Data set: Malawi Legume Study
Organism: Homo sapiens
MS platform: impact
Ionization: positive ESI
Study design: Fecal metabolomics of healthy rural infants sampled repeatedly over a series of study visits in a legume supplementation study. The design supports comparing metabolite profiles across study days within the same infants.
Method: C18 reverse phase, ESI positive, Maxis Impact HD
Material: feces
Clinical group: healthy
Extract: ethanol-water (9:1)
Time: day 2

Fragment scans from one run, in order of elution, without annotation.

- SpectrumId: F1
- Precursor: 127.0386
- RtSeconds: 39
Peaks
mz 84.9583 intensity 15 / mz 86.0056 intensity 2 / mz 97.0280 intensity 3 / mz 102.9723 intensity 3 / mz 110.0326 intensity 3 / mz 113.9677 intensity 2 / mz 127.0391 intensity 100

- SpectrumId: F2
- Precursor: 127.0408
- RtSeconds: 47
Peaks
mz 81.0442 intensity 7 / mz 84.0466 intensity 8 / mz 84.9605 intensity 26 / mz 98.9992 intensity 7 / mz 102.9718 intensity 6 / mz 108.0495 intensity 13 / mz 110.0619 intensity 8 / mz 127.0385 intensity 100

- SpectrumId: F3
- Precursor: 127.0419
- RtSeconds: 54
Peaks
mz 80.0489 intensity 4 / mz 84.9616 intensity 13 / mz 85.9618 intensity 5 / mz 102.9687 intensity 15 / mz 105.0398 intensity 5 / mz 127.0388 intensity 100

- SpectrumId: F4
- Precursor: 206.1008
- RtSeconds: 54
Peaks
mz 118.0643 intensity 12 / mz 130.0672 intensity 7 / mz 132.0819 intensity 5 / mz 142.0680 intensity 5 / mz 143.0738 intensity 13 / mz 144.0423 intensity 3 / mz 144.0829 intensity 12 / mz 145.0851 intensity 4 / mz 146.0600 intensity 42 / mz 147.0656 intensity 11
mz 159.0916 intensity 8 / mz 170.0616 intensity 7 / mz 185.0921 intensity 2 / mz 188.0404 intensity 2 / mz 188.0721 intensity 100 / mz 189.0732 intensity 13 / mz 193.0119 intensity 2 / mz 206.1015 intensity 4

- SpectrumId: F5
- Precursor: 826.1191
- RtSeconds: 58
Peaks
mz 188.0670 intensity 17 / mz 203.0546 intensity 23 / mz 205.0965 intensity 44 / mz 212.9136 intensity 8 / mz 226.9732 intensity 9 / mz 269.9947 intensity 10 / mz 293.0739 intensity 10 / mz 404.4655 intensity 10 / mz 479.0136 intensity 8 / mz 496.3263 intensity 9
mz 539.1547 intensity 9 / mz 540.0051 intensity 12 / mz 595.9465 intensity 8 / mz 599.4645 intensity 8 / mz 622.0218 intensity 100 / mz 623.0277 intensity 8 / mz 624.0450 intensity 18 / mz 629.9190 intensity 10

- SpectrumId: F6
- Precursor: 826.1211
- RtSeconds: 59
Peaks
mz 188.0709 intensity 21 / mz 202.1396 intensity 4 / mz 205.0989 intensity 16 / mz 206.1018 intensity 4 / mz 254.9268 intensity 4 / mz 256.0952 intensity 4 / mz 469.0387 intensity 4 / mz 495.7200 intensity 5 / mz 505.8152 intensity 4 / mz 539.9952 intensity 6
mz 549.1473 intensity 5 / mz 596.4825 intensity 4 / mz 622.0295 intensity 100 / mz 623.0324 intensity 15 / mz 644.0074 intensity 6 / mz 651.1483 intensity 4 / mz 719.4598 intensity 4 / mz 734.0247 intensity 4

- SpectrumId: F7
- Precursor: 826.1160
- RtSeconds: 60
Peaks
mz 126.0574 intensity 7 / mz 130.0596 intensity 9 / mz 146.0535 intensity 7 / mz 188.0723 intensity 23 / mz 205.0978 intensity 31 / mz 208.9647 intensity 9 / mz 378.9818 intensity 8 / mz 416.9243 intensity 7 / mz 421.9337 intensity 7 / mz 482.4643 intensity 8
mz 520.8849 intensity 9 / mz 526.9307 intensity 7 / mz 540.0142 intensity 12 / mz 621.9699 intensity 12 / mz 622.0273 intensity 100 / mz 623.0240 intensity 10 / mz 624.0401 intensity 10 / mz 638.2744 intensity 7

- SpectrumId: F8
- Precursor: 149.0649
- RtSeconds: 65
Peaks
mz 77.0087 intensity 24 / mz 84.0430 intensity 23 / mz 84.9583 intensity 24 / mz 97.9928 intensity 25 / mz 102.0525 intensity 24 / mz 105.0340 intensity 100 / mz 118.0109 intensity 31 / mz 120.0250 intensity 27 / mz 121.0217 intensity 17 / mz 122.0206 intensity 28
mz 123.0771 intensity 15 / mz 124.9956 intensity 39 / mz 130.0530 intensity 19 / mz 132.0031 intensity 61 / mz 133.0089 intensity 27 / mz 137.9984 intensity 25

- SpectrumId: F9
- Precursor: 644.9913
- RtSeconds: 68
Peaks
mz 179.0563 intensity 52 / mz 204.0913 intensity 48 / mz 246.9288 intensity 70 / mz 284.8391 intensity 58 / mz 313.8448 intensity 54 / mz 316.9041 intensity 48 / mz 337.1112 intensity 100 / mz 357.8940 intensity 52 / mz 365.2928 intensity 50 / mz 431.0003 intensity 58
mz 440.9944 intensity 50 / mz 453.9081 intensity 46 / mz 478.7449 intensity 66 / mz 484.2939 intensity 54 / mz 531.8900 intensity 58 / mz 553.1628 intensity 56 / mz 585.6738 intensity 68 / mz 621.9666 intensity 54

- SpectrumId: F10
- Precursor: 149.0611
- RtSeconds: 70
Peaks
mz 84.9577 intensity 6 / mz 91.0560 intensity 6 / mz 105.0342 intensity 13 / mz 105.0537 intensity 8 / mz 106.0332 intensity 13 / mz 116.9887 intensity 7 / mz 120.0804 intensity 7 / mz 130.0067 intensity 9 / mz 132.0070 intensity 7 / mz 137.0099 intensity 8
mz 149.0607 intensity 100

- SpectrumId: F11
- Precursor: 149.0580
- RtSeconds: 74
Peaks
mz 98.0188 intensity 4 / mz 99.0033 intensity 5 / mz 104.0094 intensity 8 / mz 105.0328 intensity 25 / mz 106.0367 intensity 5 / mz 121.0388 intensity 6 / mz 122.0176 intensity 5 / mz 122.0623 intensity 5 / mz 131.9323 intensity 7 / mz 132.0044 intensity 15
mz 146.0264 intensity 8 / mz 149.0618 intensity 100

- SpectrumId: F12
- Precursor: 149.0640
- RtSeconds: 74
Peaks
mz 84.9582 intensity 7 / mz 105.0321 intensity 11 / mz 112.9924 intensity 5 / mz 117.0094 intensity 6 / mz 118.0067 intensity 8 / mz 122.0195 intensity 5 / mz 130.0078 intensity 5 / mz 130.0883 intensity 6 / mz 131.0656 intensity 6 / mz 131.9861 intensity 9
mz 132.1016 intensity 6 / mz 139.0217 intensity 8 / mz 149.0604 intensity 100

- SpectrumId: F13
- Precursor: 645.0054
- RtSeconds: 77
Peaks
mz 81.0331 intensity 62 / mz 138.0577 intensity 53 / mz 149.0313 intensity 40 / mz 159.0093 intensity 42 / mz 204.8893 intensity 44 / mz 220.9404 intensity 47 / mz 313.0684 intensity 100 / mz 335.0113 intensity 67 / mz 356.9161 intensity 67 / mz 396.8708 intensity 42
mz 400.8054 intensity 64 / mz 418.0522 intensity 58 / mz 428.8350 intensity 40 / mz 488.9547 intensity 49 / mz 542.1641 intensity 53 / mz 545.4711 intensity 64 / mz 619.5563 intensity 60 / mz 622.0128 intensity 47

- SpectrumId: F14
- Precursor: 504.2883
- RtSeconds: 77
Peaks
mz 126.0564 intensity 60 / mz 163.0585 intensity 20 / mz 167.1177 intensity 32 / mz 195.1096 intensity 28 / mz 213.1221 intensity 26 / mz 263.0528 intensity 16 / mz 310.1766 intensity 100 / mz 331.0193 intensity 19 / mz 347.9710 intensity 16 / mz 358.9634 intensity 18
mz 383.4392 intensity 26 / mz 384.9807 intensity 17 / mz 387.6805 intensity 23 / mz 396.8555 intensity 16 / mz 407.1426 intensity 22 / mz 407.2304 intensity 35 / mz 446.0018 intensity 18 / mz 461.0248 intensity 18

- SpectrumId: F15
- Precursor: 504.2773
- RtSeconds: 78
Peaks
mz 98.0616 intensity 27 / mz 173.0800 intensity 14 / mz 195.1092 intensity 22 / mz 213.1256 intensity 92 / mz 214.1241 intensity 24 / mz 216.9486 intensity 17 / mz 310.1717 intensity 100 / mz 311.1796 intensity 28 / mz 399.9432 intensity 19 / mz 407.2289 intensity 44
mz 408.7620 intensity 14 / mz 408.9606 intensity 14 / mz 413.0069 intensity 14 / mz 421.6684 intensity 15 / mz 432.3793 intensity 18 / mz 450.4257 intensity 14 / mz 461.1516 intensity 18 / mz 478.5295 intensity 18

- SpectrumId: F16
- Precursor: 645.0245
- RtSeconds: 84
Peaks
mz 219.0786 intensity 37 / mz 287.9439 intensity 40 / mz 383.2159 intensity 44 / mz 409.0029 intensity 44 / mz 425.0364 intensity 58 / mz 440.9794 intensity 47 / mz 444.5147 intensity 48 / mz 460.6731 intensity 34 / mz 466.0516 intensity 34 / mz 478.9334 intensity 79
mz 489.9840 intensity 52 / mz 497.2463 intensity 45 / mz 502.8615 intensity 40 / mz 512.8958 intensity 100 / mz 523.0320 intensity 32 / mz 532.5050 intensity 44 / mz 571.3048 intensity 31 / mz 645.0246 intensity 58

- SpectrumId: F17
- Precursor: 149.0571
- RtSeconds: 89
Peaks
mz 77.0377 intensity 8 / mz 84.9628 intensity 8 / mz 105.0282 intensity 7 / mz 121.9959 intensity 6 / mz 122.0191 intensity 7 / mz 128.9965 intensity 11 / mz 132.0037 intensity 6 / mz 139.0376 intensity 9 / mz 146.0320 intensity 8 / mz 149.0585 intensity 100

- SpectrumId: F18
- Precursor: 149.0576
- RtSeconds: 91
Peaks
mz 77.0435 intensity 4 / mz 84.9599 intensity 4 / mz 88.9499 intensity 5 / mz 97.9875 intensity 4 / mz 99.0089 intensity 7 / mz 102.0134 intensity 5 / mz 102.0442 intensity 8 / mz 105.0335 intensity 15 / mz 106.0390 intensity 4 / mz 114.0935 intensity 4
mz 130.0494 intensity 4 / mz 130.0892 intensity 4 / mz 131.0898 intensity 5 / mz 131.9996 intensity 8 / mz 147.0368 intensity 6 / mz 149.0599 intensity 100

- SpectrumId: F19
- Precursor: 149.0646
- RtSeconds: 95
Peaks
mz 88.9516 intensity 7 / mz 98.0182 intensity 6 / mz 102.9824 intensity 11 / mz 105.0316 intensity 37 / mz 120.9802 intensity 6 / mz 123.0119 intensity 5 / mz 125.0372 intensity 9 / mz 128.0086 intensity 9 / mz 132.0041 intensity 13 / mz 149.0609 intensity 100

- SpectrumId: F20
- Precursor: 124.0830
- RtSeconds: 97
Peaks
mz 81.0738 intensity 11 / mz 84.0464 intensity 7 / mz 84.9584 intensity 6 / mz 98.0608 intensity 6 / mz 124.0866 intensity 100

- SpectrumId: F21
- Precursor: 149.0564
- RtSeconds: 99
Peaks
mz 84.9572 intensity 5 / mz 102.0577 intensity 9 / mz 105.0098 intensity 6 / mz 105.0339 intensity 13 / mz 106.0337 intensity 9 / mz 114.9807 intensity 8 / mz 122.0171 intensity 6 / mz 131.9826 intensity 9 / mz 132.0000 intensity 9 / mz 132.1000 intensity 6
mz 145.0118 intensity 5 / mz 149.0602 intensity 100

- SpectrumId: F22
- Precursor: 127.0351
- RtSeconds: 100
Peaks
mz 80.0527 intensity 10 / mz 81.0692 intensity 8 / mz 82.0646 intensity 6 / mz 84.9588 intensity 100 / mz 102.9719 intensity 19 / mz 108.0484 intensity 6 / mz 109.0369 intensity 8 / mz 110.0323 intensity 5 / mz 110.0592 intensity 6

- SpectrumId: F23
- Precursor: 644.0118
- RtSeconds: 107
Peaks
mz 177.0206 intensity 8 / mz 237.0216 intensity 8 / mz 245.9644 intensity 9 / mz 301.0500 intensity 9 / mz 302.9702 intensity 8 / mz 332.0040 intensity 10 / mz 389.9704 intensity 12 / mz 406.9574 intensity 11 / mz 414.7729 intensity 9 / mz 432.8598 intensity 11
mz 458.2503 intensity 8 / mz 481.0633 intensity 9 / mz 547.9375 intensity 11 / mz 601.2401 intensity 10 / mz 624.8073 intensity 12 / mz 641.3431 intensity 8 / mz 642.4741 intensity 10 / mz 644.0111 intensity 100

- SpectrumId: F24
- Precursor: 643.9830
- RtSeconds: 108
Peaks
mz 98.9696 intensity 56 / mz 267.7409 intensity 81 / mz 310.6988 intensity 63 / mz 333.1721 intensity 60 / mz 360.2645 intensity 51 / mz 374.8795 intensity 53 / mz 397.9337 intensity 58 / mz 450.7524 intensity 49 / mz 466.1611 intensity 44 / mz 484.9028 intensity 49
mz 494.7736 intensity 47 / mz 501.2838 intensity 44 / mz 509.0047 intensity 100 / mz 530.3347 intensity 44 / mz 534.4401 intensity 51 / mz 539.9882 intensity 44 / mz 543.1130 intensity 49 / mz 628.1891 intensity 44

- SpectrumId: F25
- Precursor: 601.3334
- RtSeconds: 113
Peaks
mz 151.1202 intensity 9 / mz 195.1137 intensity 16 / mz 213.1225 intensity 46 / mz 310.1461 intensity 11 / mz 310.1791 intensity 40 / mz 326.2102 intensity 12 / mz 378.3800 intensity 7 / mz 382.0807 intensity 9 / mz 407.2319 intensity 41 / mz 408.2319 intensity 12
mz 412.9347 intensity 8 / mz 453.8404 intensity 7 / mz 455.1158 intensity 8 / mz 457.1123 intensity 9 / mz 489.9515 intensity 8 / mz 497.8058 intensity 8 / mz 504.2819 intensity 17 / mz 601.3370 intensity 100

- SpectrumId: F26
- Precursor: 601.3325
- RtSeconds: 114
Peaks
mz 98.0622 intensity 12 / mz 116.0742 intensity 9 / mz 195.1153 intensity 13 / mz 213.1237 intensity 34 / mz 250.1100 intensity 7 / mz 252.1098 intensity 8 / mz 310.1261 intensity 9 / mz 310.1768 intensity 50 / mz 311.1832 intensity 12 / mz 332.9093 intensity 9
mz 389.2174 intensity 8 / mz 407.2308 intensity 48 / mz 495.8042 intensity 8 / mz 504.2799 intensity 15 / mz 505.2940 intensity 13 / mz 596.5952 intensity 8 / mz 598.8558 intensity 8 / mz 601.3359 intensity 100

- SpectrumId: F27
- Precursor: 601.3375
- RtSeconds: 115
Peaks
mz 126.0567 intensity 22 / mz 179.1196 intensity 11 / mz 195.1149 intensity 26 / mz 213.1264 intensity 16 / mz 292.1658 intensity 8 / mz 310.1778 intensity 34 / mz 337.1118 intensity 7 / mz 374.9294 intensity 7 / mz 407.2227 intensity 40 / mz 408.2211 intensity 11
mz 436.0093 intensity 8 / mz 504.2799 intensity 22 / mz 505.2849 intensity 7 / mz 515.9020 intensity 7 / mz 523.7155 intensity 11 / mz 555.4983 intensity 11 / mz 581.3320 intensity 11 / mz 601.3290 intensity 100

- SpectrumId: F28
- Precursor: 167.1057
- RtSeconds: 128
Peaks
mz 82.0251 intensity 7 / mz 84.9591 intensity 100 / mz 86.0943 intensity 6 / mz 102.9691 intensity 7 / mz 119.0195 intensity 7 / mz 120.0868 intensity 8 / mz 121.0855 intensity 7 / mz 124.0853 intensity 13 / mz 125.0705 intensity 7 / mz 125.9852 intensity 26
mz 131.0708 intensity 7 / mz 143.9722 intensity 7 / mz 143.9977 intensity 34 / mz 149.0691 intensity 6 / mz 150.0634 intensity 7 / mz 156.0333 intensity 10 / mz 162.0078 intensity 14 / mz 164.0885 intensity 7

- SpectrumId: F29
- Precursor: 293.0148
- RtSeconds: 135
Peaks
mz 81.0181 intensity 8 / mz 107.0771 intensity 8 / mz 116.0267 intensity 6 / mz 147.1146 intensity 8 / mz 154.0797 intensity 8 / mz 154.9954 intensity 7 / mz 175.0319 intensity 6 / mz 181.1030 intensity 8 / mz 183.0686 intensity 6 / mz 187.0652 intensity 7
mz 212.0369 intensity 10 / mz 215.1420 intensity 7 / mz 232.9541 intensity 7 / mz 246.9099 intensity 7 / mz 253.9914 intensity 9 / mz 257.0656 intensity 10 / mz 291.1233 intensity 13 / mz 293.0167 intensity 100

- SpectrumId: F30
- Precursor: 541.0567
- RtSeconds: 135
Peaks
mz 108.0451 intensity 7 / mz 155.9897 intensity 4 / mz 156.0121 intensity 43 / mz 157.0186 intensity 7 / mz 158.0075 intensity 4 / mz 159.0126 intensity 4 / mz 212.9413 intensity 4 / mz 269.1986 intensity 4 / mz 271.0343 intensity 100 / mz 272.0294 intensity 5
mz 273.0346 intensity 14 / mz 303.0288 intensity 4 / mz 345.9924 intensity 4 / mz 376.1141 intensity 5 / mz 411.9402 intensity 5 / mz 465.0669 intensity 5 / mz 475.1360 intensity 5 / mz 508.0898 intensity 4

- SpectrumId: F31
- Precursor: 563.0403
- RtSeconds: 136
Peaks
mz 138.0561 intensity 9 / mz 219.0499 intensity 8 / mz 231.9908 intensity 7 / mz 281.1193 intensity 8 / mz 293.0126 intensity 100 / mz 294.0172 intensity 15 / mz 313.0212 intensity 10 / mz 356.9399 intensity 9 / mz 363.9945 intensity 10 / mz 392.0063 intensity 8
mz 426.1993 intensity 8 / mz 429.9680 intensity 13 / mz 456.9554 intensity 8 / mz 462.2056 intensity 8 / mz 483.9074 intensity 14 / mz 501.8750 intensity 9 / mz 516.5935 intensity 7 / mz 541.3228 intensity 8

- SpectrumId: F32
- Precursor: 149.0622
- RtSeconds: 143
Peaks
mz 99.0051 intensity 17 / mz 105.0354 intensity 100 / mz 105.0713 intensity 16 / mz 114.0264 intensity 19 / mz 133.0104 intensity 18 / mz 145.9860 intensity 15 / mz 146.0301 intensity 18 / mz 147.0383 intensity 17

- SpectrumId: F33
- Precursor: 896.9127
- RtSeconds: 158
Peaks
mz 121.0316 intensity 22 / mz 126.0583 intensity 13 / mz 138.0571 intensity 45 / mz 144.0613 intensity 12 / mz 167.0365 intensity 17 / mz 168.0662 intensity 66 / mz 186.0762 intensity 21 / mz 204.0849 intensity 58 / mz 205.0916 intensity 19 / mz 274.0916 intensity 47
mz 292.1031 intensity 26 / mz 366.1414 intensity 100 / mz 367.1432 intensity 12 / mz 368.1465 intensity 12 / mz 426.2364 intensity 11 / mz 545.2908 intensity 31 / mz 546.3032 intensity 12 / mz 751.3658 intensity 15

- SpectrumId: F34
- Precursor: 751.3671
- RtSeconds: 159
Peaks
mz 126.0580 intensity 7 / mz 138.0557 intensity 39 / mz 139.0519 intensity 6 / mz 168.0667 intensity 22 / mz 171.1152 intensity 11 / mz 186.0797 intensity 20 / mz 199.1053 intensity 15 / mz 204.0876 intensity 60 / mz 205.0921 intensity 8 / mz 294.1846 intensity 7
mz 366.1416 intensity 100 / mz 367.1426 intensity 27 / mz 367.3098 intensity 6 / mz 368.1444 intensity 9 / mz 427.2300 intensity 6 / mz 545.2930 intensity 20 / mz 670.3506 intensity 11 / mz 751.3625 intensity 7

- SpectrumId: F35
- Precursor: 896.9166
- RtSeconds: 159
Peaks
mz 121.0288 intensity 14 / mz 138.0582 intensity 48 / mz 167.0286 intensity 14 / mz 168.0663 intensity 59 / mz 169.0685 intensity 14 / mz 186.0718 intensity 10 / mz 204.0867 intensity 67 / mz 256.0849 intensity 22 / mz 274.0930 intensity 37 / mz 292.1013 intensity 28
mz 347.1969 intensity 11 / mz 366.1409 intensity 100 / mz 367.1512 intensity 17 / mz 387.1869 intensity 11 / mz 545.2869 intensity 15 / mz 546.2879 intensity 16 / mz 771.4480 intensity 21 / mz 896.9175 intensity 13

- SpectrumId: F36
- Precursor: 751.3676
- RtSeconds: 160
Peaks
mz 126.0566 intensity 25 / mz 138.0548 intensity 69 / mz 144.0655 intensity 9 / mz 168.0662 intensity 51 / mz 181.0991 intensity 24 / mz 186.0764 intensity 14 / mz 199.1100 intensity 22 / mz 204.0880 intensity 83 / mz 215.1379 intensity 7 / mz 294.1811 intensity 10
mz 366.1435 intensity 100 / mz 367.1432 intensity 27 / mz 528.1820 intensity 7 / mz 528.2728 intensity 10 / mz 545.2930 intensity 43 / mz 546.3000 intensity 12 / mz 670.3324 intensity 8 / mz 751.3664 intensity 7

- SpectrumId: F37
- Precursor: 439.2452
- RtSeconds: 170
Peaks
mz 147.0451 intensity 100 / mz 177.0039 intensity 6 / mz 184.1669 intensity 6 / mz 187.9541 intensity 6 / mz 204.1023 intensity 58 / mz 204.2352 intensity 5 / mz 211.1461 intensity 5 / mz 218.1167 intensity 7 / mz 221.1260 intensity 5 / mz 239.1576 intensity 5
mz 250.0705 intensity 5 / mz 274.1953 intensity 15 / mz 275.1769 intensity 17 / mz 292.2030 intensity 79 / mz 293.2035 intensity 14 / mz 326.2092 intensity 5 / mz 327.0545 intensity 5 / mz 439.2423 intensity 43

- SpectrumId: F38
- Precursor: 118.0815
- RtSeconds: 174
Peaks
mz 117.0713 intensity 2 / mz 117.9637 intensity 3 / mz 118.0151 intensity 3 / mz 118.0873 intensity 100 / mz 118.1235 intensity 10

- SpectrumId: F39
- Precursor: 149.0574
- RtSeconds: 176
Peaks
mz 80.9925 intensity 6 / mz 84.0390 intensity 8 / mz 91.9743 intensity 4 / mz 102.0469 intensity 4 / mz 105.0351 intensity 6 / mz 106.0503 intensity 8 / mz 117.0535 intensity 7 / mz 122.0207 intensity 12 / mz 127.0333 intensity 8 / mz 132.0022 intensity 7
mz 137.0306 intensity 12 / mz 149.0610 intensity 100

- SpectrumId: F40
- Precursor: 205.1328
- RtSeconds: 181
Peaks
mz 116.9853 intensity 8 / mz 139.0039 intensity 7 / mz 141.0953 intensity 10 / mz 142.9093 intensity 4 / mz 146.0448 intensity 6 / mz 149.0170 intensity 8 / mz 153.1344 intensity 10 / mz 153.9505 intensity 6 / mz 160.0714 intensity 8 / mz 163.0002 intensity 15
mz 165.0380 intensity 10 / mz 165.1175 intensity 14 / mz 178.1192 intensity 32 / mz 184.1481 intensity 15 / mz 195.0619 intensity 6 / mz 196.0971 intensity 11 / mz 196.9523 intensity 11 / mz 205.1332 intensity 100

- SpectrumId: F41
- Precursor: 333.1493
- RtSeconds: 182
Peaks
mz 105.0338 intensity 11 / mz 149.0381 intensity 12 / mz 149.0596 intensity 100 / mz 179.0995 intensity 9 / mz 186.0775 intensity 8 / mz 200.0004 intensity 11 / mz 217.1272 intensity 12 / mz 228.0565 intensity 11 / mz 231.0601 intensity 8 / mz 241.0972 intensity 10
mz 245.1042 intensity 11 / mz 255.0609 intensity 11 / mz 255.1097 intensity 10 / mz 288.0896 intensity 15 / mz 298.1264 intensity 11 / mz 312.9157 intensity 11 / mz 313.0211 intensity 8 / mz 330.9749 intensity 13

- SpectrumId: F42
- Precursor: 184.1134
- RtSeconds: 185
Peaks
mz 75.0266 intensity 5 / mz 85.0657 intensity 12 / mz 97.0637 intensity 4 / mz 97.9680 intensity 7 / mz 141.9573 intensity 5 / mz 156.1380 intensity 100 / mz 157.1384 intensity 3 / mz 158.1304 intensity 6 / mz 159.9705 intensity 12 / mz 160.0560 intensity 7
mz 161.0954 intensity 9 / mz 163.0948 intensity 7 / mz 175.9869 intensity 3

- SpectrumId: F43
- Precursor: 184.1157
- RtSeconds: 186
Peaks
mz 84.9600 intensity 8 / mz 85.0630 intensity 9 / mz 97.0438 intensity 5 / mz 113.9530 intensity 6 / mz 117.9818 intensity 4 / mz 144.0667 intensity 5 / mz 149.0632 intensity 5 / mz 155.9740 intensity 6 / mz 156.0861 intensity 5 / mz 156.1377 intensity 100
mz 159.9713 intensity 9 / mz 160.9738 intensity 4 / mz 161.0984 intensity 11 / mz 162.0129 intensity 5 / mz 163.1232 intensity 6 / mz 166.0870 intensity 5 / mz 179.1108 intensity 6 / mz 184.1189 intensity 18

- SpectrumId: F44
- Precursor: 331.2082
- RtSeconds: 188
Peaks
mz 149.0285 intensity 7 / mz 149.0595 intensity 100 / mz 159.0843 intensity 9 / mz 189.0433 intensity 7 / mz 221.0358 intensity 8 / mz 227.1748 intensity 7 / mz 230.1450 intensity 13 / mz 235.1848 intensity 9 / mz 242.0324 intensity 8 / mz 267.0700 intensity 7
mz 309.1340 intensity 9 / mz 311.0185 intensity 10 / mz 316.1254 intensity 7 / mz 317.1033 intensity 8 / mz 321.1027 intensity 7 / mz 329.1551 intensity 7 / mz 329.2011 intensity 17 / mz 331.2101 intensity 54

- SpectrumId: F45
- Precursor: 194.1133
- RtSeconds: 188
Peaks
mz 80.0073 intensity 23 / mz 89.0594 intensity 36 / mz 93.0447 intensity 51 / mz 103.0515 intensity 61 / mz 125.0672 intensity 30 / mz 126.0544 intensity 38 / mz 127.8273 intensity 36 / mz 134.0036 intensity 28 / mz 135.0450 intensity 100 / mz 136.0092 intensity 22
mz 136.0488 intensity 58 / mz 142.9782 intensity 22 / mz 159.0070 intensity 27 / mz 168.0248 intensity 36 / mz 168.9504 intensity 34

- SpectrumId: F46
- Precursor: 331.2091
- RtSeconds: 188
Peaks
mz 86.0955 intensity 6 / mz 105.0326 intensity 7 / mz 135.1190 intensity 5 / mz 149.0128 intensity 5 / mz 149.0607 intensity 65 / mz 150.0632 intensity 9 / mz 153.0612 intensity 5 / mz 153.0907 intensity 6 / mz 168.0313 intensity 5 / mz 177.0931 intensity 6
mz 186.0923 intensity 10 / mz 262.1196 intensity 7 / mz 280.1578 intensity 6 / mz 283.2038 intensity 5 / mz 284.9926 intensity 6 / mz 301.1272 intensity 5 / mz 329.1951 intensity 20 / mz 331.2112 intensity 100

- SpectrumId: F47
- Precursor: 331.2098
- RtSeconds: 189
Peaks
mz 84.0808 intensity 2 / mz 95.0931 intensity 4 / mz 97.1063 intensity 2 / mz 129.0525 intensity 2 / mz 135.0097 intensity 2 / mz 143.0375 intensity 2 / mz 148.9208 intensity 2 / mz 149.0612 intensity 27 / mz 150.0616 intensity 2 / mz 193.0353 intensity 3
mz 225.9470 intensity 3 / mz 233.1482 intensity 3 / mz 245.0677 intensity 2 / mz 281.0653 intensity 4 / mz 283.1037 intensity 3 / mz 310.0461 intensity 2 / mz 329.1938 intensity 10 / mz 331.2093 intensity 100

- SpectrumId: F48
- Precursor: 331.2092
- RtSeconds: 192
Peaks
mz 81.0703 intensity 4 / mz 85.0970 intensity 3 / mz 130.0722 intensity 3 / mz 149.0604 intensity 26 / mz 170.0804 intensity 3 / mz 197.1423 intensity 4 / mz 199.0835 intensity 4 / mz 205.1942 intensity 4 / mz 238.1223 intensity 4 / mz 244.9034 intensity 3
mz 255.1139 intensity 10 / mz 256.1084 intensity 3 / mz 275.0772 intensity 4 / mz 282.0803 intensity 3 / mz 301.1131 intensity 3 / mz 313.8956 intensity 4 / mz 329.2045 intensity 4 / mz 331.2098 intensity 100

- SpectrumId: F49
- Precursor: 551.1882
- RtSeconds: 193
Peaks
mz 137.0282 intensity 12 / mz 214.1802 intensity 6 / mz 237.0833 intensity 6 / mz 239.0751 intensity 9 / mz 257.0818 intensity 100 / mz 258.0912 intensity 16 / mz 304.9826 intensity 6 / mz 311.9696 intensity 8 / mz 350.9832 intensity 10 / mz 416.7962 intensity 6
mz 419.1346 intensity 8 / mz 420.1419 intensity 7 / mz 437.2560 intensity 7 / mz 440.8111 intensity 7 / mz 455.5255 intensity 7 / mz 456.2824 intensity 6 / mz 473.9442 intensity 7 / mz 478.4906 intensity 8

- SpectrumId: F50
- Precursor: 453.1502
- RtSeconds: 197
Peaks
mz 140.0681 intensity 17 / mz 141.9931 intensity 10 / mz 144.0957 intensity 10 / mz 199.0964 intensity 13 / mz 225.0999 intensity 19 / mz 227.1205 intensity 23 / mz 242.1335 intensity 15 / mz 269.1015 intensity 21 / mz 278.8687 intensity 15 / mz 285.1199 intensity 45
mz 286.1319 intensity 30 / mz 300.9359 intensity 11 / mz 317.1286 intensity 11 / mz 336.9436 intensity 11 / mz 369.0801 intensity 11 / mz 410.4663 intensity 12 / mz 425.9825 intensity 11 / mz 453.1504 intensity 100

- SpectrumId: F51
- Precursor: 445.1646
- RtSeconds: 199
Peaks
mz 158.0763 intensity 7 / mz 203.0630 intensity 8 / mz 215.0328 intensity 8 / mz 257.1969 intensity 7 / mz 263.1822 intensity 8 / mz 347.9496 intensity 8 / mz 348.6965 intensity 11 / mz 363.0424 intensity 8 / mz 396.9702 intensity 8 / mz 410.1191 intensity 9
mz 411.1646 intensity 7 / mz 428.0940 intensity 8 / mz 428.1336 intensity 100 / mz 429.1353 intensity 14 / mz 430.1326 intensity 11 / mz 430.2305 intensity 9 / mz 443.3755 intensity 8 / mz 445.1628 intensity 11

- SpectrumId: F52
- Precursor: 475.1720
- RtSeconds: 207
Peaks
mz 153.0424 intensity 4 / mz 160.9947 intensity 5 / mz 165.0955 intensity 4 / mz 174.0825 intensity 4 / mz 198.1176 intensity 4 / mz 206.0858 intensity 4 / mz 212.1257 intensity 6 / mz 225.1013 intensity 9 / mz 249.0136 intensity 4 / mz 260.8687 intensity 5
mz 283.1031 intensity 4 / mz 299.1420 intensity 100 / mz 300.1432 intensity 12 / mz 359.9686 intensity 4 / mz 431.0638 intensity 4 / mz 431.9785 intensity 4 / mz 432.0195 intensity 4 / mz 475.1741 intensity 48

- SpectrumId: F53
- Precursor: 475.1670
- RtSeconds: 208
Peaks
mz 136.1803 intensity 9 / mz 164.0756 intensity 6 / mz 203.1095 intensity 7 / mz 211.1231 intensity 7 / mz 239.1122 intensity 6 / mz 241.1305 intensity 13 / mz 271.1495 intensity 8 / mz 299.1381 intensity 100 / mz 300.1196 intensity 7 / mz 300.1404 intensity 13
mz 313.7840 intensity 8 / mz 324.0649 intensity 5 / mz 404.0154 intensity 7 / mz 443.6890 intensity 6 / mz 457.1697 intensity 7 / mz 472.2419 intensity 6 / mz 473.2138 intensity 7 / mz 475.1694 intensity 42

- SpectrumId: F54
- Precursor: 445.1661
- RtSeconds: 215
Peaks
mz 126.0557 intensity 12 / mz 201.0534 intensity 8 / mz 227.1324 intensity 10 / mz 231.0934 intensity 7 / mz 235.0825 intensity 7 / mz 261.0626 intensity 7 / mz 269.0759 intensity 9 / mz 308.6692 intensity 8 / mz 322.9715 intensity 7 / mz 341.0359 intensity 7
mz 353.0009 intensity 10 / mz 365.0692 intensity 8 / mz 390.0120 intensity 11 / mz 425.1478 intensity 7 / mz 428.1349 intensity 100 / mz 429.1427 intensity 30 / mz 430.1439 intensity 12 / mz 443.3273 intensity 10

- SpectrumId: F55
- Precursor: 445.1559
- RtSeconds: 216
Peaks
mz 154.0505 intensity 9 / mz 215.0763 intensity 7 / mz 225.0877 intensity 7 / mz 227.1308 intensity 12 / mz 242.0652 intensity 7 / mz 253.0064 intensity 8 / mz 265.0880 intensity 10 / mz 280.0474 intensity 7 / mz 285.0756 intensity 7 / mz 321.0732 intensity 10
mz 337.0752 intensity 10 / mz 363.9422 intensity 10 / mz 370.3558 intensity 7 / mz 371.1031 intensity 7 / mz 385.2530 intensity 8 / mz 405.2103 intensity 8 / mz 428.1403 intensity 100 / mz 429.1366 intensity 24

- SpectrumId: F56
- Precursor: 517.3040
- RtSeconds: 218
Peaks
mz 126.0236 intensity 52 / mz 159.1209 intensity 14 / mz 173.1396 intensity 10 / mz 175.1042 intensity 14 / mz 189.1278 intensity 12 / mz 208.0600 intensity 12 / mz 213.1640 intensity 10 / mz 237.1239 intensity 10 / mz 241.1643 intensity 19 / mz 331.1410 intensity 9
mz 337.2507 intensity 27 / mz 340.1886 intensity 10 / mz 355.2704 intensity 19 / mz 462.2629 intensity 36 / mz 463.2734 intensity 10 / mz 480.2776 intensity 100 / mz 498.2905 intensity 26 / mz 499.2839 intensity 11

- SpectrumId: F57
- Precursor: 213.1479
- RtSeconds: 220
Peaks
mz 84.9596 intensity 8 / mz 86.9908 intensity 4 / mz 101.0978 intensity 5 / mz 121.0998 intensity 7 / mz 125.9844 intensity 5 / mz 141.0640 intensity 8 / mz 143.9847 intensity 5 / mz 149.9330 intensity 5 / mz 154.0264 intensity 7 / mz 155.0695 intensity 8
mz 185.0226 intensity 5 / mz 195.0341 intensity 6 / mz 201.0096 intensity 7 / mz 206.0027 intensity 6 / mz 207.9572 intensity 9 / mz 210.9230 intensity 6 / mz 213.1470 intensity 100

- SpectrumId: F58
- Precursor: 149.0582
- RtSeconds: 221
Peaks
mz 82.0123 intensity 5 / mz 105.0330 intensity 20 / mz 107.0243 intensity 8 / mz 120.9666 intensity 5 / mz 130.0086 intensity 6 / mz 139.0209 intensity 12 / mz 147.0354 intensity 10 / mz 149.0612 intensity 100

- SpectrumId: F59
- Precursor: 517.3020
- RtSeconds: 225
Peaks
mz 126.0227 intensity 13 / mz 159.1175 intensity 6 / mz 183.1167 intensity 6 / mz 185.1345 intensity 5 / mz 199.1495 intensity 7 / mz 208.0661 intensity 9 / mz 209.1324 intensity 7 / mz 213.1648 intensity 9 / mz 227.1442 intensity 13 / mz 227.1819 intensity 8
mz 319.2462 intensity 9 / mz 337.2539 intensity 24 / mz 338.2578 intensity 6 / mz 462.2673 intensity 100 / mz 463.2719 intensity 28 / mz 480.2784 intensity 31 / mz 481.2834 intensity 8 / mz 498.2878 intensity 9

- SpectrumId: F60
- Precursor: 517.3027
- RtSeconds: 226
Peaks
mz 126.0231 intensity 16 / mz 159.1168 intensity 5 / mz 199.1482 intensity 7 / mz 208.0648 intensity 10 / mz 209.1347 intensity 6 / mz 213.1636 intensity 9 / mz 227.1447 intensity 11 / mz 227.1808 intensity 6 / mz 319.2411 intensity 9 / mz 337.2538 intensity 26
mz 338.2557 intensity 7 / mz 462.2684 intensity 100 / mz 463.2721 intensity 31 / mz 464.2719 intensity 9 / mz 480.2794 intensity 36 / mz 481.2848 intensity 10 / mz 498.2870 intensity 12 / mz 499.2932 intensity 6

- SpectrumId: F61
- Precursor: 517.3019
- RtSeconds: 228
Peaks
mz 126.0222 intensity 13 / mz 159.1181 intensity 4 / mz 199.1500 intensity 6 / mz 208.0649 intensity 8 / mz 209.1348 intensity 6 / mz 213.1653 intensity 5 / mz 227.1455 intensity 9 / mz 227.1821 intensity 6 / mz 319.2444 intensity 9 / mz 337.2544 intensity 25
mz 338.2568 intensity 7 / mz 462.2686 intensity 100 / mz 463.2720 intensity 30 / mz 464.2681 intensity 9 / mz 480.2780 intensity 32 / mz 481.2791 intensity 11 / mz 498.2882 intensity 11 / mz 499.2911 intensity 4

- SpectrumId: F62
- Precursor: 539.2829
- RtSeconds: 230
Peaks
mz 148.0048 intensity 100 / mz 149.9983 intensity 8 / mz 359.2356 intensity 12 / mz 395.1770 intensity 8 / mz 395.2577 intensity 8 / mz 413.2688 intensity 29 / mz 414.2845 intensity 8 / mz 431.2804 intensity 9 / mz 464.2690 intensity 7 / mz 484.2504 intensity 52
mz 485.2397 intensity 15 / mz 485.2750 intensity 22 / mz 502.2672 intensity 25 / mz 503.2667 intensity 9 / mz 520.1773 intensity 8 / mz 520.2878 intensity 29 / mz 521.2749 intensity 15 / mz 539.2901 intensity 48

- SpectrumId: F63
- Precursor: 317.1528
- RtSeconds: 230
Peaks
mz 76.1042 intensity 10 / mz 119.1243 intensity 11 / mz 149.0607 intensity 100 / mz 154.0285 intensity 10 / mz 198.1162 intensity 9 / mz 211.0936 intensity 19 / mz 212.0886 intensity 23 / mz 225.1099 intensity 11 / mz 227.1180 intensity 14 / mz 257.1393 intensity 11
mz 269.1337 intensity 10 / mz 287.1400 intensity 12 / mz 292.1286 intensity 16 / mz 297.1235 intensity 12 / mz 299.1403 intensity 84 / mz 300.1436 intensity 20 / mz 300.2857 intensity 12 / mz 315.1364 intensity 19

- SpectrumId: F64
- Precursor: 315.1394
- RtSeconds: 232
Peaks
mz 105.0187 intensity 4 / mz 126.0281 intensity 4 / mz 149.0589 intensity 100 / mz 151.0617 intensity 4 / mz 162.0996 intensity 5 / mz 180.0781 intensity 4 / mz 182.0876 intensity 5 / mz 199.0568 intensity 6 / mz 210.9006 intensity 4 / mz 222.0777 intensity 5
mz 225.1056 intensity 7 / mz 227.1832 intensity 5 / mz 253.1129 intensity 5 / mz 255.1111 intensity 6 / mz 256.9890 intensity 5 / mz 287.1371 intensity 8 / mz 297.1256 intensity 12 / mz 299.1519 intensity 13

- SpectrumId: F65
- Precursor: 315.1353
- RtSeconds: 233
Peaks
mz 96.0430 intensity 6 / mz 128.0750 intensity 6 / mz 149.0612 intensity 100 / mz 150.0681 intensity 8 / mz 161.0593 intensity 8 / mz 181.0894 intensity 6 / mz 189.1234 intensity 6 / mz 211.2106 intensity 5 / mz 212.1116 intensity 7 / mz 213.1212 intensity 6
mz 214.1103 intensity 7 / mz 227.1259 intensity 6 / mz 237.1050 intensity 8 / mz 238.1064 intensity 5 / mz 254.9527 intensity 6 / mz 269.1335 intensity 6 / mz 287.1422 intensity 11 / mz 315.1309 intensity 64

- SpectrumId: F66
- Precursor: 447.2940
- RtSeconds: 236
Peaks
mz 201.0531 intensity 6 / mz 252.0424 intensity 4 / mz 267.0676 intensity 5 / mz 280.0654 intensity 3 / mz 321.0747 intensity 3 / mz 322.0802 intensity 3 / mz 339.0898 intensity 4 / mz 366.1393 intensity 2 / mz 367.0093 intensity 2 / mz 392.1115 intensity 3
mz 410.1268 intensity 10 / mz 428.0683 intensity 2 / mz 428.1344 intensity 100 / mz 429.0866 intensity 2 / mz 429.1398 intensity 24 / mz 430.1389 intensity 4 / mz 445.1613 intensity 36 / mz 447.2932 intensity 76

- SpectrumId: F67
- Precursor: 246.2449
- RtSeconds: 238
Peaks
mz 88.0726 intensity 4 / mz 99.0159 intensity 2 / mz 124.0854 intensity 2 / mz 125.0211 intensity 3 / mz 180.0008 intensity 3 / mz 180.0813 intensity 2 / mz 182.1649 intensity 2 / mz 189.0452 intensity 3 / mz 201.1831 intensity 3 / mz 202.2123 intensity 2
mz 202.9711 intensity 2 / mz 206.0526 intensity 3 / mz 226.1872 intensity 3 / mz 227.1872 intensity 5 / mz 228.1913 intensity 3 / mz 228.2306 intensity 18 / mz 237.0042 intensity 2 / mz 246.2470 intensity 100

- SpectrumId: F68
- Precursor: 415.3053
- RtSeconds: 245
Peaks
mz 76.0388 intensity 40 / mz 83.0885 intensity 43 / mz 91.0498 intensity 33 / mz 107.0833 intensity 38 / mz 137.0948 intensity 43 / mz 143.0877 intensity 30 / mz 157.1005 intensity 30 / mz 161.1495 intensity 33 / mz 164.0161 intensity 39 / mz 215.1857 intensity 100
mz 306.2050 intensity 53 / mz 321.2770 intensity 35 / mz 322.2674 intensity 45 / mz 325.2464 intensity 33 / mz 339.2345 intensity 38 / mz 339.2686 intensity 53 / mz 398.0329 intensity 38 / mz 415.3007 intensity 91

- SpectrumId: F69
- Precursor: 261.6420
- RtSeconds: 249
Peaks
mz 81.0701 intensity 71 / mz 97.1021 intensity 73 / mz 107.0843 intensity 56 / mz 111.0811 intensity 59 / mz 112.9893 intensity 76 / mz 153.0387 intensity 61 / mz 172.0524 intensity 61 / mz 180.8093 intensity 66 / mz 186.0250 intensity 71 / mz 192.0219 intensity 78
mz 196.7957 intensity 83 / mz 198.1447 intensity 63 / mz 199.0672 intensity 63 / mz 227.1821 intensity 63 / mz 230.1290 intensity 63 / mz 253.1428 intensity 100

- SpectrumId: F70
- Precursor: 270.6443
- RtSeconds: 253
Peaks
mz 93.0730 intensity 72 / mz 97.1023 intensity 60 / mz 121.1001 intensity 56 / mz 137.1307 intensity 54 / mz 143.0853 intensity 54 / mz 157.1033 intensity 86 / mz 162.1199 intensity 74 / mz 170.0890 intensity 58 / mz 175.9144 intensity 66 / mz 216.1065 intensity 56
mz 217.1672 intensity 80 / mz 224.8330 intensity 70 / mz 229.0497 intensity 54 / mz 236.2104 intensity 76 / mz 237.1680 intensity 88 / mz 243.8469 intensity 66 / mz 257.0644 intensity 60 / mz 263.1344 intensity 100

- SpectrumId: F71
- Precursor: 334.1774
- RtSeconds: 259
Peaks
mz 107.0815 intensity 13 / mz 117.0613 intensity 18 / mz 149.0614 intensity 100 / mz 150.1302 intensity 16 / mz 155.0007 intensity 12 / mz 186.1507 intensity 20 / mz 208.1241 intensity 17 / mz 209.1557 intensity 12 / mz 237.1549 intensity 18 / mz 248.1559 intensity 16
mz 250.9462 intensity 17 / mz 255.1606 intensity 28 / mz 266.9666 intensity 12 / mz 276.1561 intensity 21 / mz 316.1595 intensity 16 / mz 318.1532 intensity 12 / mz 325.1613 intensity 23 / mz 332.2169 intensity 12

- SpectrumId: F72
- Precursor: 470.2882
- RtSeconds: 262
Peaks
mz 135.1181 intensity 4 / mz 161.1349 intensity 5 / mz 185.0102 intensity 4 / mz 187.9923 intensity 6 / mz 199.9152 intensity 4 / mz 245.9786 intensity 5 / mz 337.2547 intensity 6 / mz 338.2646 intensity 4 / mz 357.1962 intensity 5 / mz 393.6856 intensity 4
mz 399.3078 intensity 5 / mz 413.2853 intensity 26 / mz 414.2972 intensity 12 / mz 431.3029 intensity 14 / mz 432.2977 intensity 7 / mz 433.3022 intensity 4 / mz 447.8813 intensity 5 / mz 470.2887 intensity 100

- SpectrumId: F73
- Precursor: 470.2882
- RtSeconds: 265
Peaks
mz 103.0482 intensity 4 / mz 105.0727 intensity 6 / mz 123.1158 intensity 5 / mz 131.0898 intensity 5 / mz 158.0874 intensity 7 / mz 185.0251 intensity 6 / mz 275.0499 intensity 6 / mz 357.2887 intensity 10 / mz 393.1721 intensity 7 / mz 404.0273 intensity 5
mz 412.2780 intensity 5 / mz 413.2883 intensity 27 / mz 414.2888 intensity 22 / mz 420.0867 intensity 5 / mz 431.2974 intensity 11 / mz 432.3051 intensity 9 / mz 468.3055 intensity 5 / mz 470.2881 intensity 100

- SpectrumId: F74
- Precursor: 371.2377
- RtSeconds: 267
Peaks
mz 133.1078 intensity 8 / mz 162.1379 intensity 8 / mz 211.1641 intensity 9 / mz 215.1908 intensity 7 / mz 243.9391 intensity 8 / mz 245.2313 intensity 7 / mz 302.0412 intensity 11 / mz 312.0783 intensity 12 / mz 318.0906 intensity 9 / mz 329.1920 intensity 8
mz 331.1811 intensity 11 / mz 334.2035 intensity 7 / mz 338.6897 intensity 9 / mz 342.9710 intensity 7 / mz 345.1888 intensity 7 / mz 350.0085 intensity 8 / mz 369.1851 intensity 12 / mz 371.2408 intensity 100
